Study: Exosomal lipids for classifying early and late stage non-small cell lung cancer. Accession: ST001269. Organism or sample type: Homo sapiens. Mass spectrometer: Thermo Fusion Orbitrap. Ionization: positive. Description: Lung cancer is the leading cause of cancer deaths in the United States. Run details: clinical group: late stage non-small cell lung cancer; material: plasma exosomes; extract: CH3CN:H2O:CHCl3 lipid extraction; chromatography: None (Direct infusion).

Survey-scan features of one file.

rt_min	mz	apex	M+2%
7.87	269.267	2.6e4	-
7.96	812.616	5.3e4	-
7.96	274.274	3.2e4	-
7.96	759.588	3.0e4	-
7.96	237.185	2.6e4	-
8.05	301.141	3.4e4	-
8.05	1017.968	3.2e4	-
8.05	568.406	2.8e4	-
8.05	213.149	2.5e4	-
8.05	612.181	2.4e4	-
8.14	784.585	1.5e5	-
8.14	881.757	7.8e4	-
8.14	491.410	2.8e4	-
8.14	284.331	2.5e4	-
8.23	542.927	3.4e4	-
8.23	666.836	3.3e4	-
8.23	702.413	2.9e4	-
8.23	601.193	2.7e4	-
8.23	478.844	2.3e4	-
8.32	651.866	4.3e4	-
8.32	686.200	3.2e4	-
8.41	404.915	4.1e4	-
8.41	678.902	3.4e4	-
8.41	595.868	3.4e4	-
8.41	561.874	3.0e4	-
8.41	776.807	3.0e4	-
8.41	674.593	2.8e4	-
8.50	777.123	3.2e4	-
8.59	530.861	3.6e4	-
8.68	573.161	4.5e4	-
8.68	431.917	4.1e4	-
8.68	610.915	3.8e4	-
8.77	647.574	3.3e4	-
8.77	191.107	3.2e4	-
8.77	242.248	3.1e4	-
8.77	212.149	2.8e4	-
8.86	515.891	4.5e4	-
8.86	596.899	4.4e4	-
8.86	731.843	4.2e4	-
8.86	736.857	4.1e4	-
8.86	203.143	4.0e4	-
8.86	204.093	3.8e4	-
8.86	195.174	3.5e4	-
8.86	709.136	3.5e4	-
8.86	368.883	3.3e4	-
8.95	900.801	2.4e5	-
8.95	881.757	8.8e4	-
8.95	663.855	4.0e4	-
8.95	813.620	3.1e4	-
8.95	274.274	3.0e4	-
8.95	223.169	2.6e4	-
9.04	600.883	5.4e4	-
9.04	459.280	3.1e4	-
9.04	464.149	3.1e4	-
9.04	193.159	3.1e4	-
9.04	719.854	2.9e4	-
9.13	584.356	3.2e4	-
9.13	362.339	2.7e4	-
9.22	284.258	3.1e4	-
9.22	414.321	3.0e4	-
9.22	582.751	2.9e4	-
9.22	303.193	2.8e4	-
9.22	894.754	2.7e4	-
9.22	649.384	2.6e4	-
9.22	253.143	2.6e4	-
9.31	354.337	1.5e5	-
9.31	376.319	1.5e5	-
9.31	567.741	3.0e4	-
9.31	674.593	2.9e4	-
9.49	521.424	3.1e4	-
9.67	227.128	3.2e4	-
10.03	900.801	2.6e5	-
10.03	654.515	3.6e4	-
10.03	533.341	3.4e4	-
10.03	342.212	3.1e4	-
